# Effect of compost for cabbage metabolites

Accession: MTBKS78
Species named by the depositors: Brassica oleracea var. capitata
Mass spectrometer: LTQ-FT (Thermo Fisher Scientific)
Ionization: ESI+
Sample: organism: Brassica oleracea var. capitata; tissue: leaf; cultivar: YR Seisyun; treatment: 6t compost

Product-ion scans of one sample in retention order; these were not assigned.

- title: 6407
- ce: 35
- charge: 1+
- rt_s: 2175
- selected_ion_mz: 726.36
MZ        height
===================
708.16    39
707.12    25
688.96    8
685.62    11
664.46    6
628.31    7
627.35    18
614.42    11
613.38    100
609.40    19
608.24    7
596.84    7
596.14    20
219.15    8

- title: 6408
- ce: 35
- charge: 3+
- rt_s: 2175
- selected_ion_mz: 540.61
MZ        height
===================
780.72    6
736.95    100
736.25    47
526.00    5
523.30    6
509.86    9
506.05    15
498.27    12
495.62    5
491.57    22
485.27    8
476.23    5
446.84    8
305.21    4

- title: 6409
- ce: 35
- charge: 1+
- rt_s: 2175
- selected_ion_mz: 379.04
MZ        height
===================
310.99    100
310.00    30

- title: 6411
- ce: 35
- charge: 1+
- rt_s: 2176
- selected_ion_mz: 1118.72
MZ        height
===================
1072.66   13
827.76    59
763.59    48
714.63    30
696.72    40
665.49    100
609.46    34
574.27    27
570.56    52
558.56    27

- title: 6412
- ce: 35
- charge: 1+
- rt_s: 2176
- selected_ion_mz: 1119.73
MZ        height
===================
1091.53   67
1059.48   79
1039.24   91
894.85    65
877.25    92
553.36    34
529.21    70
512.27    100

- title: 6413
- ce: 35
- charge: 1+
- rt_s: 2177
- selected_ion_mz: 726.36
MZ        height
===================
708.63    52
707.67    45
704.20    21
702.85    20
685.28    31
627.55    100
614.43    60
613.39    80
612.74    21
609.61    19
608.99    48
596.29    71
587.61    20
564.43    20

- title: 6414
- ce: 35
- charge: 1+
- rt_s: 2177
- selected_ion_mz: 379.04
MZ        height
===================
310.96    100
309.99    31

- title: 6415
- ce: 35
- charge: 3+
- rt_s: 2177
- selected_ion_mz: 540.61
MZ        height
===================
808.44    29
736.22    100
528.86    24
509.35    21
505.81    22
497.68    20
487.48    37
472.30    22
450.12    20
448.36    22
440.26    25
426.45    25
378.15    17
178.27    41

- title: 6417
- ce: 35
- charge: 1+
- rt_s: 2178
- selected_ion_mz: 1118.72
MZ        height
===================
1100.58   41
1091.47   88
1017.52   38
1008.62   26
1006.79   24
974.65    45
956.60    24
822.34    100
812.02    41
742.69    62
610.35    12
572.80    17
358.22    96
314.93    9

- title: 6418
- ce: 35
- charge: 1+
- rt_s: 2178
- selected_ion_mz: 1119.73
MZ        height
===================
1101.10   45
1047.11   16
957.39    59
954.95    41
895.63    25
733.79    20
672.79    100
649.18    72

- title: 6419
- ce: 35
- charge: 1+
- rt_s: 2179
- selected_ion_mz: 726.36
MZ        height
===================
708.26    50
707.29    18
628.56    6
627.47    48
614.39    12
613.44    100
609.37    17
608.32    16
596.21    53
554.50    5
530.47    5
487.16    6
449.29    6
297.24    7

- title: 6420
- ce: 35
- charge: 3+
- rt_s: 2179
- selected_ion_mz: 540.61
MZ        height
===================
671.34    87
523.42    100
512.81    35
511.38    73
481.05    25
462.35    58
418.98    66
415.23    63
389.62    34
378.13    33
327.14    50
235.48    65
221.25    26
209.89    26

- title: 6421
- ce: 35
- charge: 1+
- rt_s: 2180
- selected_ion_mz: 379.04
MZ        height
===================
310.99    100
310.02    30

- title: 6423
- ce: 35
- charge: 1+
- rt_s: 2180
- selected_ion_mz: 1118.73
MZ        height
===================
1088.97   26
1008.45   26
845.43    21
838.58    21
800.10    79
745.42    19
739.07    8
707.80    91
688.48    60
372.21    100

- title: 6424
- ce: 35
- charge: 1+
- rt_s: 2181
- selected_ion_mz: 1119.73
MZ        height
===================
1091.71   23
957.48    29
891.10    50
887.26    40
828.05    41
785.40    50
776.98    30
761.68    100
723.11    9
677.35    35
491.46    29

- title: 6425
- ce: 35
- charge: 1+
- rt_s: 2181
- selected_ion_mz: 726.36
MZ        height
===================
708.26    46
707.44    43
685.62    25
628.01    12
627.05    20
614.63    16
613.38    100
609.45    39
608.24    16
597.64    23
596.61    40
595.93    17
465.54    13
332.95    22

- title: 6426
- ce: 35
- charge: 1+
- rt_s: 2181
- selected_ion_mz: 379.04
MZ        height
===================
311.01    100
310.00    30

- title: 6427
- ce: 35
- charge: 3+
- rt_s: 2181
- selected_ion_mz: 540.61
MZ        height
===================
727.88    27
626.39    51
522.28    66
495.45    55
450.01    74
433.09    41
408.39    100
407.35    38
394.47    37
368.28    38
321.00    79
282.25    20
192.27    22
184.10    49

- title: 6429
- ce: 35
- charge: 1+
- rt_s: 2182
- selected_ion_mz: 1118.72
MZ        height
===================
1100.66   86
1082.25   100
1058.32   30
970.72    49
956.47    74
861.96    100
729.48    32

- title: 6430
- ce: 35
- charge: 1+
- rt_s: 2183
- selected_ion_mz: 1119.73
MZ        height
===================
1102.17   90
1091.82   45
1034.73   44
981.54    100
935.20    13
833.37    19
828.38    36
810.02    54
763.52    11
736.50    78
669.32    58
668.30    31
666.32    44
575.06    9

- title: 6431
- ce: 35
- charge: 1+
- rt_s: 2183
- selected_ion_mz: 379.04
MZ        height
===================
310.97    100
310.00    30

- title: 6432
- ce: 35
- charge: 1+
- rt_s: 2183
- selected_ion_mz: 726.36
MZ        height
===================
708.42    43
707.42    39
689.28    10
685.49    15
627.50    57
614.39    28
613.32    100
611.55    11
609.41    36
608.10    13
596.64    26
595.97    43
546.34    8
333.19    9

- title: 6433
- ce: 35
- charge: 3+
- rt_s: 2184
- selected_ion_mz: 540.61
MZ        height
===================
809.45    4
774.34    3
736.96    100
736.35    65
680.52    3
522.56    5
502.03    3
498.23    6
491.64    24
482.56    5
476.78    4
475.99    4
419.95    4
278.87    3

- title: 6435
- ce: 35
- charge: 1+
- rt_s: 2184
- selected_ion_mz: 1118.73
MZ        height
===================
1100.43   41
1091.53   30
1002.56   60
974.72    40
907.60    42
877.84    45
842.12    25
827.27    25
807.21    42
794.51    59
671.96    18
654.35    76
608.21    46
486.52    100

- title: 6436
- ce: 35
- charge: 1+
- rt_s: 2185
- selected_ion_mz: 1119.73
MZ        height
===================
1070.63   100
1055.45   28
972.37    49
968.25    53
895.36    37
861.54    26
845.24    40
827.98    37
825.30    36
795.21    36
776.98    43
769.50    71
649.54    38
534.16    47

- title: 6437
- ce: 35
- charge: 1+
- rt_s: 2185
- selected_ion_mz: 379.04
MZ        height
===================
310.99    100
309.99    32

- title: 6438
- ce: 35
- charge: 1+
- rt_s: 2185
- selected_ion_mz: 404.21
MZ        height
===================
389.17    16
388.27    16
386.85    100
385.62    21
381.40    32
376.16    54
372.40    35
358.64    33
345.58    12
338.37    37
304.88    31
298.96    14
293.29    15
252.98    20

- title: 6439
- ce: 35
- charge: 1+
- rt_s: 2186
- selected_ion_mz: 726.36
MZ        height
===================
708.28    36
707.57    25
703.35    8
685.45    14
628.51    9
627.25    20
614.32    18
613.42    100
610.66    9
609.14    9
596.35    32
564.37    8
509.31    10
334.28    9

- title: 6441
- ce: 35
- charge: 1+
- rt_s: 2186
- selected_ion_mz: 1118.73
MZ        height
===================
1100.59   45
1097.95   65
1044.54   20
1042.10   100
989.53    35
924.74    50
808.85    34
794.20    14
727.20    37
721.62    47
657.38    28
605.51    45
583.09    24
502.63    52

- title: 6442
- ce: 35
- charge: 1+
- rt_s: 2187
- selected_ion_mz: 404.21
MZ        height
===================
395.27    11
387.67    52
386.82    100
386.00    16
379.32    15
377.46    9
375.43    8
355.11    32
341.94    7
315.20    20
307.90    7
282.36    14
264.38    12
199.27    16

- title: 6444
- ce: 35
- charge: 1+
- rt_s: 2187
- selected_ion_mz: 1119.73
MZ        height
===================
1101.14   64
1075.63   58
1061.66   49
1055.25   54
963.66    100
940.55    51
878.58    54
837.37    72
828.34    27
820.29    41
811.43    86
535.23    56
504.26    45
499.24    55

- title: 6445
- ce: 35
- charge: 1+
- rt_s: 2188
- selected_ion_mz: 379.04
MZ        height
===================
310.91    100
309.93    34

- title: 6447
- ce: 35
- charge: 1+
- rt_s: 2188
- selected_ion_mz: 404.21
MZ        height
===================
395.31    2
387.21    100
386.52    24
369.08    4
340.16    1
322.57    3
311.45    4
283.26    1
266.74    4
241.92    1
226.35    2
119.03    1

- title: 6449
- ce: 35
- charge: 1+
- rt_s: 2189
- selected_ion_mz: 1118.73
MZ        height
===================
1101.55   74
1091.53   27
1090.23   90
1042.52   100
1021.74   49
962.83    23
763.56    32
651.23    71
520.34    32
400.16    59

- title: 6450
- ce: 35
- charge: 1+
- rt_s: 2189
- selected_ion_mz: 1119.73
MZ        height
===================
1085.35   72
1072.51   94
1039.65   21
962.56    51
939.16    38
906.50    100
876.62    43
841.53    36
837.54    66
833.77    75
813.19    32
810.29    51
804.72    66
695.38    58

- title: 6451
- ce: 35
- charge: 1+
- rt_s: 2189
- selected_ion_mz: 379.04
MZ        height
===================
310.97    100
309.98    31

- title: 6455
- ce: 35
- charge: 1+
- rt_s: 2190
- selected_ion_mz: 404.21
MZ        height
===================
387.15    100
386.33    12
373.15    2
363.39    2
355.30    1
323.69    2
268.25    2
221.18    2
142.15    4
125.08    3
122.83    2

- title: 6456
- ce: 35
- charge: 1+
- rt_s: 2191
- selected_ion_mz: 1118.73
MZ        height
===================
1100.02   22
1061.91   42
1060.54   38
1008.43   100
989.02    22
962.53    14
956.79    33
794.63    88
749.42    41
677.28    62
667.95    22
613.12    34
463.58    15

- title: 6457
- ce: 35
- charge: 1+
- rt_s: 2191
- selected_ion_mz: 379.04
MZ        height
===================
310.99    100
309.98    32

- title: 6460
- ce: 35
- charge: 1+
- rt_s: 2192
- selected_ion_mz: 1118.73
MZ        height
===================
1100.76   33
1100.00   72
1090.28   42
1072.11   31
1043.32   14
1042.21   100
987.81    9
956.50    22
938.42    51
870.48    76
829.40    61
794.34    57
647.46    42
643.07    11

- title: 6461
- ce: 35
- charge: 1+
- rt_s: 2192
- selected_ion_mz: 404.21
MZ        height
===================
396.41    44
386.98    100
385.87    22
372.44    21
361.73    18
358.04    26
316.19    23
313.81    31
283.35    36
255.32    11
222.80    9
220.84    10
191.30    7
151.10    11

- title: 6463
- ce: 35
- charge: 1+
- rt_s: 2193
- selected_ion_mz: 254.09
MZ        height
===================
239.97    3
238.93    12
238.24    4
237.43    8
236.72    4
226.20    20
198.23    10
168.15    10
166.20    5
153.05    6
152.04    77
151.12    100
130.20    5
129.21    8

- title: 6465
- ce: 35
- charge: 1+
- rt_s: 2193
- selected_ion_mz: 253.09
MZ        height
===================
239.14    2
238.09    32
226.35    9
197.26    6
185.31    9
184.24    5
182.30    4
179.32    11
169.03    3
167.23    3
152.23    4
151.15    100
108.71    3
105.53    5

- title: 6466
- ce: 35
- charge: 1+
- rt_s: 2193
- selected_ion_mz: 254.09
MZ        height
===================
254.23    7
239.06    26
237.24    6
225.91    13
219.28    8
195.17    5
170.29    5
169.17    4
168.17    3
153.14    6
152.19    71
151.07    100
130.06    12
129.15    7

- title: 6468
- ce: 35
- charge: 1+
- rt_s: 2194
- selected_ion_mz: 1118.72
MZ        height
===================
1101.55   16
1100.12   35
1072.55   52
1061.67   40
987.77    100
956.33    23
950.61    24
946.16    31
827.53    11
811.06    70
682.30    10
606.48    60
490.17    24
430.47    19

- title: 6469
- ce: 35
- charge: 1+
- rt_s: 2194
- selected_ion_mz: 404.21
MZ        height
===================
403.97    38
387.06    100
384.30    15
376.37    18
372.50    20
354.54    16
345.29    75
328.26    44
292.02    10
288.05    51
273.05    66
260.37    10
208.27    72

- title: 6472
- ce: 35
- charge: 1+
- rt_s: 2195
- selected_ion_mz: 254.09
MZ        height
===================
252.29    7
240.21    13
239.19    22
238.24    5
226.15    13
198.16    8
186.18    7
166.03    4
164.71    4
153.09    4
152.03    68
151.09    100
130.22    12
105.27    4

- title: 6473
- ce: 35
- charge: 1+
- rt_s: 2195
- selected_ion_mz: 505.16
MZ        height
===================
488.21    13
487.21    19
477.15    10
473.00    5
465.58    8
449.72    6
407.62    14
391.11    12
337.45    12
299.68    7
295.43    10
253.73    10
253.07    100
233.48    6

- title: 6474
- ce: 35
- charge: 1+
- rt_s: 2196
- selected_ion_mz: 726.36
MZ        height
===================
708.20    54
707.54    22
703.08    16
682.84    10
651.31    17
627.40    54
614.54    11
613.55    100
609.29    35
608.37    12
596.60    28
458.32    13
445.34    10
389.66    14

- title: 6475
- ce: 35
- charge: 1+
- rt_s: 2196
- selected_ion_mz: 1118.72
MZ        height
===================
1101.40   100
1064.29   17
1060.68   48
1028.69   19
1025.90   38
940.60    10
845.32    19
836.06    24
829.30    75
765.19    7
666.66    10
506.27    7

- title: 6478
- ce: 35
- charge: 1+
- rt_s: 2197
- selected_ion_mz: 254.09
MZ        height
===================
254.20    6
239.13    14
226.18    25
198.07    11
187.32    6
186.14    5
184.13    5
170.24    7
168.03    7
152.16    80
151.18    100
130.14    6
129.15    10
104.13    4

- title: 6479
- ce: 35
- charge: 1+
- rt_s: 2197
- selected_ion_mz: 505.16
MZ        height
===================
489.16    15
488.02    9
487.17    37
485.41    13
341.22    10
337.45    19
310.21    8
305.34    10
303.32    15
294.00    13
277.24    10
273.50    13
253.16    100
184.13    8

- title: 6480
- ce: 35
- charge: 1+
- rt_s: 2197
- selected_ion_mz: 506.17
MZ        height
===================
489.08    9
488.24    21
486.19    7
462.25    10
461.35    9
380.34    7
364.07    7
330.05    9
313.22    8
254.15    100
253.24    83
223.17    8
184.26    17
175.38    7

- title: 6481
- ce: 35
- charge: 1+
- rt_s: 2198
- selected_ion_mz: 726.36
MZ        height
===================
708.27    32
707.16    29
628.54    11
627.27    39
620.59    7
613.49    100
609.28    38
608.32    20
596.40    45
569.20    7
518.11    10
467.44    8
447.35    7
351.01    7

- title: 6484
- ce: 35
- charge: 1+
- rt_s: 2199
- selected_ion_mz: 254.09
MZ        height
===================
240.23    4
239.11    45
237.25    10
226.08    33
198.20    5
192.35    6
180.43    9
179.34    4
157.99    6
152.15    97
151.18    100
130.10    9
129.23    7
104.21    5

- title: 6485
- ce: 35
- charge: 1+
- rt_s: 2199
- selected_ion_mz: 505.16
MZ        height
===================
488.91    26
487.36    21
461.35    39
459.53    16
449.75    18
447.21    19
432.38    22
379.39    27
367.28    15
338.94    27
329.04    24
277.22    22
253.17    100
227.26    18

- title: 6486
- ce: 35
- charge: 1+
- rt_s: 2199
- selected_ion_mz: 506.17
MZ        height
===================
497.36    2
488.90    2
487.10    4
478.45    2
467.18    3
423.69    2
397.32    2
393.58    2
364.36    2
353.06    2
339.34    2
302.03    3
254.18    100
253.10    100

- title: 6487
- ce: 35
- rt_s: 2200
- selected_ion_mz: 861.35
MZ        height
===================
861.36    26
842.20    100
829.26    91
820.89    19
793.55    18
763.50    13
675.78    18
636.41    13
617.30    14
616.49    13
608.75    81
604.99    14
439.50    13
375.08    18

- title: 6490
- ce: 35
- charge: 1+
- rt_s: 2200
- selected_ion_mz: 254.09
MZ        height
===================
254.01    4
239.18    18
226.05    14
198.12    4
182.25    4
179.23    3
168.24    5
153.05    7
152.08    100
151.11    60
130.02    6
129.08    7
123.03    3
104.17    6

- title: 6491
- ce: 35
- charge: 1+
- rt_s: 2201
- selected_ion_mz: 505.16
MZ        height
===================
487.46    99
469.52    26
449.30    62
403.22    36
357.63    35
337.18    84
333.22    57
320.95    47
265.34    79
253.59    41
252.91    100
193.39    83
189.23    31
165.18    45

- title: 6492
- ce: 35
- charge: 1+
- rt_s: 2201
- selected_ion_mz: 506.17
MZ        height
===================
488.19    2
487.18    6
482.56    1
459.49    1
450.37    1
416.46    2
404.24    4
263.41    2
262.58    1
254.15    88
253.14    100
249.53    2
175.18    2

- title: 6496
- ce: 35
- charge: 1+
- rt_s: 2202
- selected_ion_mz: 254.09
MZ        height
===================
254.22    7
252.52    5
239.09    30
226.15    21
211.73    4
198.22    5
183.14    8
179.91    12
152.12    96
151.07    100
130.24    9
129.13    12
107.28    4
105.22    8

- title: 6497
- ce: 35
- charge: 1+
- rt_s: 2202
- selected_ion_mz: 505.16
MZ        height
===================
489.14    33
487.30    95
432.73    47
426.41    36
407.19    42
363.87    48
291.01    45
277.45    39
257.16    48
253.30    100
249.17    54
240.30    39
210.39    45
165.18    64

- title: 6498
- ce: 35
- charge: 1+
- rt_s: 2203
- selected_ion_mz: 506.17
MZ        height
===================
488.32    4
487.24    4
475.50    3
463.95    3
459.74    3
420.54    4
412.08    2
389.33    2
321.89    2
277.33    2
265.13    2
254.20    80
253.16    100
189.38    2

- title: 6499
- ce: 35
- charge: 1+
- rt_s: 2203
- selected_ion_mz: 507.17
MZ        height
===================
450.74    9
448.97    8
428.97    6
427.16    5
378.24    5
369.28    6
364.35    6
280.47    10
276.83    6
264.69    7
255.10    30
254.13    100
253.14    80
214.40    6

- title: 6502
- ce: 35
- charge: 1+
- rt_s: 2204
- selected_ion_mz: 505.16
MZ        height
===================
487.27    53
434.89    42
406.17    84
379.70    43
353.33    36
351.06    36
321.23    74
302.45    43
277.29    41
254.00    50
253.13    100
233.28    63
215.32    39
167.51    71

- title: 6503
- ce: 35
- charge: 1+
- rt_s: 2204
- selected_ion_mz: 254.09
MZ        height
===================
240.26    5
239.10    24
238.14    4
226.14    14
198.03    4
186.21    7
180.04    5
167.30    9
153.07    12
152.15    83
151.14    100
142.44    4
130.10    16
124.33    4

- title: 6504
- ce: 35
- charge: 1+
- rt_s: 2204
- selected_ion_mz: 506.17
MZ        height
===================
488.25    11
487.23    5
469.81    3
435.43    6
432.36    2
420.84    3
414.49    2
401.22    2
368.88    2
313.91    4
254.15    100
253.11    81
211.99    3
169.01    2

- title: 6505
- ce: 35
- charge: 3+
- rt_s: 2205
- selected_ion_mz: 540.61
MZ        height
===================
735.09    92
556.23    38
540.47    36
513.26    51
508.67    44
504.86    56
495.98    100
495.07    42
481.60    62
471.94    89
379.26    39
327.02    60
295.11    27
237.12    63

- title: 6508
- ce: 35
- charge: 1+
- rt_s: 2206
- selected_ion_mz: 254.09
MZ        height
===================
240.14    6
239.17    22
238.53    7
226.18    23
186.15    7
180.27    6
171.19    5
153.11    6
152.03    100
151.12    83
130.07    11
129.21    9
107.20    4
104.19    4

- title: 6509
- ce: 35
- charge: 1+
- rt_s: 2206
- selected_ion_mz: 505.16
MZ        height
===================
487.04    50
485.43    13
477.01    20
476.33    14
459.33    22
441.31    11
413.47    13
407.45    15
406.52    16
253.10    100
241.28    17
210.64    28
205.46    13
175.21    14

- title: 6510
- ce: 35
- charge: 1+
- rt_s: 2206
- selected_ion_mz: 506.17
MZ        height
===================
489.95    16
488.33    31
458.34    27
457.17    16
447.09    11
440.37    11
436.12    16
421.26    20
362.88    15
361.20    15
338.06    23
311.74    24
254.03    82
252.94    100

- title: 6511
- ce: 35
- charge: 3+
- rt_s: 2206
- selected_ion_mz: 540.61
MZ        height
===================
1037.45   7
936.42    7
736.37    100
722.41    8
522.32    13
509.46    41
505.99    17
497.69    11
491.00    13
483.23    8
469.17    8
440.46    13
366.28    14
167.40    7

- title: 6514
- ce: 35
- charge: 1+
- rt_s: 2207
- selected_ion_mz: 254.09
MZ        height
===================
240.09    5
239.13    19
237.07    5
225.98    10
224.96    4
219.35    10
198.10    10
195.28    4
186.34    8
152.14    100
151.15    70
130.15    10
129.26    4
103.13    6

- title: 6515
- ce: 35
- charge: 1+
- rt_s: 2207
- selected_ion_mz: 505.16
MZ        height
===================
496.59    18
488.24    10
487.48    15
486.71    11
474.31    23
442.36    14
339.58    14
311.20    10
298.23    9
293.18    15
253.20    100
238.41    10
184.36    9
175.11    16

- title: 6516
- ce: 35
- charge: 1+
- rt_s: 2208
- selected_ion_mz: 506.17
MZ        height
===================
497.17    6
488.24    15
478.23    6
477.14    7
474.19    7
462.22    6
452.56    8
449.92    17
375.57    15
343.99    9
311.30    6
254.17    100
253.18    93
193.33    7

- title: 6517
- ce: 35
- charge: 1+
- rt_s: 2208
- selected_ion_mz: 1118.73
MZ        height
===================
1105.32   26
1100.18   55
1054.15   44
1045.33   100
986.86    70
955.92    72
938.02    22
912.17    54
834.93    32
818.45    75
793.45    22
694.53    28
663.28    28
445.06    82

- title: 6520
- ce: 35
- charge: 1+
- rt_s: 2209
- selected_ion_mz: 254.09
MZ        height
===================
254.45    5
240.24    5
239.31    27
226.28    17
225.65    5
198.20    8
192.09    4
183.38    6
168.09    9
167.02    6
153.11    6
152.12    69
151.08    100
129.38    16

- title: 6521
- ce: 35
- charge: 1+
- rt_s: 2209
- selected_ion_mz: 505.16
MZ        height
===================
488.15    8
486.97    52
475.53    12
447.47    10
407.43    13
339.13    6
294.84    9
291.32    8
253.12    100
235.59    7
221.21    7
193.37    8
187.27    14
171.36    8

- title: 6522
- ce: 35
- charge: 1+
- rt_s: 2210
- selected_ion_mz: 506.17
MZ        height
===================
496.69    15
489.98    20
489.27    17
488.35    36
437.27    10
389.88    9
366.10    10
313.30    14
312.65    17
254.05    100
253.17    96
237.74    11
227.01    28
195.26    16

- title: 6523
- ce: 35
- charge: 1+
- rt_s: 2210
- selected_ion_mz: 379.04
MZ        height
===================
311.06    100
310.01    32

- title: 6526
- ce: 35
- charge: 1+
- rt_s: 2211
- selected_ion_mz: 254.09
MZ        height
===================
239.25    38
237.06    6
226.08    19
219.31    7
197.78    7
186.42    11
180.31    7
163.35    5
153.11    11
152.06    100
151.09    78
130.12    24
129.06    4
109.16    6

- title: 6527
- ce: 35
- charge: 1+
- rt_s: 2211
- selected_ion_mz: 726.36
MZ        height
===================
708.36    40
707.60    19
703.14    11
636.78    14
628.36    18
627.35    51
614.52    21
613.44    100
612.79    13
610.36    9
609.27    15
608.30    20
596.40    88
516.52    9

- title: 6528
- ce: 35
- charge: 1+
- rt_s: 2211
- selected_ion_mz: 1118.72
MZ        height
===================
1100.66   22
1099.86   36
956.10    100
945.11    25
937.47    30
584.23    76
451.10    24

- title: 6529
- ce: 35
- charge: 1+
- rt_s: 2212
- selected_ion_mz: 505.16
MZ        height
===================
487.25    95
485.23    15
478.39    13
476.94    26
474.64    16
473.63    12
464.20    20
451.54    14
434.54    24
376.07    14
363.76    12
254.98    16
253.12    100
224.15    20

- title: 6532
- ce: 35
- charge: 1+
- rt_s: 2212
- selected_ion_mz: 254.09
MZ        height
===================
240.29    12
239.30    43
238.09    7
226.07    22
219.24    15
186.25    7
175.98    5
170.31    12
157.19    5
152.06    96
151.12    100
148.28    6
130.02    12
79.28     6

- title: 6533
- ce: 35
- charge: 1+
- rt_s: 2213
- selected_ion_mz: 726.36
MZ        height
===================
708.31    23
707.25    13
697.25    7
627.44    38
614.36    10
613.41    100
609.38    16
608.14    8
596.56    59
595.78    20
530.51    6
484.86    6
473.53    7
343.32    6

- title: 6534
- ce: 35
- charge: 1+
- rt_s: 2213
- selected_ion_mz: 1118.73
MZ        height
===================
1100.72   38
1091.87   17
1023.52   21
956.18    64
909.27    44
782.39    100
731.15    41
681.13    59
663.31    56
377.00    57

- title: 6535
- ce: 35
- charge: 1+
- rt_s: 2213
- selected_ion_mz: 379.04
MZ        height
===================
310.96    100
310.05    41

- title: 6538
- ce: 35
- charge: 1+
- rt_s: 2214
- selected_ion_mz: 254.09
MZ        height
===================
254.32    7
239.12    18
237.23    13
226.28    14
219.24    13
198.19    10
197.10    6
186.25    6
168.22    6
153.10    11
152.19    100
151.09    83
130.18    9
129.13    10

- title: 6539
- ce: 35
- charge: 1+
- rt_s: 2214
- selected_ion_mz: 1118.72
MZ        height
===================
1014.21   28
956.57    100
955.96    80
763.41    64
740.56    29
718.48    79
633.17    19
624.26    32
